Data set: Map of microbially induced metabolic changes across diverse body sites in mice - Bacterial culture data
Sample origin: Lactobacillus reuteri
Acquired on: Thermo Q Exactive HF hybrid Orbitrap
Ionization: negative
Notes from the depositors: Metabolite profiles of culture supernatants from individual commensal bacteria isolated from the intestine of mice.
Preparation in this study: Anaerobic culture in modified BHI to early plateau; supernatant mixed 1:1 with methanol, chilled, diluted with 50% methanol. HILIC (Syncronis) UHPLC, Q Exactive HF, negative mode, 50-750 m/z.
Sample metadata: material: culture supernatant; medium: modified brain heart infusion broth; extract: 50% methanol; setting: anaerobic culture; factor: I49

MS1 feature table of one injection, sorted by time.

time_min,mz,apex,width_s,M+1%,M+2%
0.14,100.914,1.4e4,17,-,-
0.15,100.926,1.4e4,5,-,-
0.24,115.897,1.6e4,14,-,-
0.24,100.926,1.4e4,4,-,-
0.35,100.926,1.8e4,10,-,-
0.39,115.943,1.6e4,14,-,-
0.43,100.952,2.1e4,18,-,-
0.43,100.926,1.3e4,2,-,-
0.44,100.914,2.1e4,4,-,-
0.44,115.897,1.9e4,11,-,-
0.45,117.924,2.4e4,6,-,-
0.45,115.943,1.8e4,6,-,-
0.45,299.729,1.7e4,30,19,22
0.45,100.926,1.4e4,5,-,-
0.48,197.807,9.6e4,23,-,-
0.49,375.246,5.4e4,2,-,-
0.49,410.220,2.8e4,2,26,-
0.49,459.259,2.3e4,2,-,-
0.49,100.925,1.3e4,2,-,-
0.50,244.848,1.1e5,5,-,-
0.50,100.937,3.2e4,6,-,-
0.50,239.059,2.5e4,3,-,-
0.50,100.938,2.3e4,3,-,-
0.50,100.929,2.2e4,4,-,-
0.50,115.926,2.0e4,6,-,-
0.50,115.915,1.9e4,4,-,-
0.50,100.939,1.8e4,3,-,-
0.50,100.928,1.8e4,3,-,-
0.50,115.927,1.7e4,3,-,-
0.50,100.940,1.5e4,3,-,-
0.50,100.926,1.5e4,3,-,-
0.50,115.912,1.4e4,5,-,-
0.50,115.928,1.3e4,3,-,-
0.50,100.941,1.3e4,4,-,-
0.50,115.929,1.2e4,3,-,-
0.50,100.926,1.1e4,6,-,-
0.51,239.128,3.0e4,2,-,-
0.51,295.735,2.7e4,30,17,-
0.53,297.732,3.9e4,27,-,-
0.53,490.082,3.0e4,2,-,-
0.54,297.046,3.3e4,5,-,-
0.55,167.836,7.7e4,3,-,-
0.55,169.833,7.3e4,3,-,-
0.55,132.867,6.3e4,4,-,-
0.55,180.066,4.1e4,2,7,-
0.55,100.952,3.7e4,5,-,-
0.55,134.864,3.5e4,4,-,-
0.55,115.943,3.2e4,6,-,-
0.55,311.221,3.0e4,2,-,-
0.55,169.834,2.9e4,3,-,-
0.55,171.831,2.8e4,3,-,-
0.55,137.024,2.7e4,2,-,-
0.55,134.865,2.4e4,3,-,-
0.55,171.830,1.8e4,4,-,-
0.55,194.081,1.2e4,2,-,-
0.57,131.071,6.7e4,4,-,-
0.57,163.897,4.0e4,5,-,-
0.57,129.936,2.7e4,5,-,-
0.57,119.907,2.2e4,3,-,-
0.57,164.071,2.2e4,6,-,-
0.57,212.936,2.0e4,4,-,-
0.57,83.931,1.9e4,5,-,-
0.57,202.907,1.6e4,11,-,-
0.57,123.008,1.6e4,3,-,-
0.57,136.862,1.3e4,3,-,-
0.58,171.946,1.0e5,5,-,-
0.58,157.011,9.1e4,4,-,-
0.58,100.926,8.2e4,4,-,-
0.58,128.959,7.6e4,5,-,-
0.58,194.923,7.4e4,3,-,-
0.58,90.933,7.2e4,3,-,-
0.58,148.918,6.8e4,3,-,-
0.58,200.092,5.7e4,3,-,-
0.58,500.782,5.6e4,3,-,-
0.58,235.925,5.0e4,4,-,-
0.58,138.019,4.9e4,3,-,-
0.58,201.957,4.5e4,3,-,-
0.58,102.948,4.3e4,4,-,-
0.58,101.941,4.0e4,4,-,-
0.58,145.931,3.6e4,4,-,-
0.58,330.103,3.5e4,4,-,-
0.58,97.931,3.3e4,5,-,-
0.58,543.779,3.2e4,4,-,-
0.58,188.949,3.1e4,4,9,85
0.58,260.915,2.8e4,2,-,-
0.58,84.009,2.8e4,5,-,-
0.58,139.944,2.6e4,5,-,-
0.58,87.008,2.5e4,5,-,-
0.58,92.929,2.4e4,2,-,-
0.58,184.934,2.4e4,4,-,-
0.58,243.967,2.4e4,4,-,-
0.58,498.782,2.3e4,4,-,-
0.58,84.990,2.0e4,5,-,-
0.58,502.778,1.9e4,3,-,-
0.58,102.933,1.9e4,3,-,-
0.58,101.924,1.8e4,5,-,-
0.58,117.019,1.6e4,6,-,-
0.58,258.915,1.3e4,5,-,-
0.58,188.932,1.3e4,4,-,-
0.58,180.972,1.3e4,5,-,-
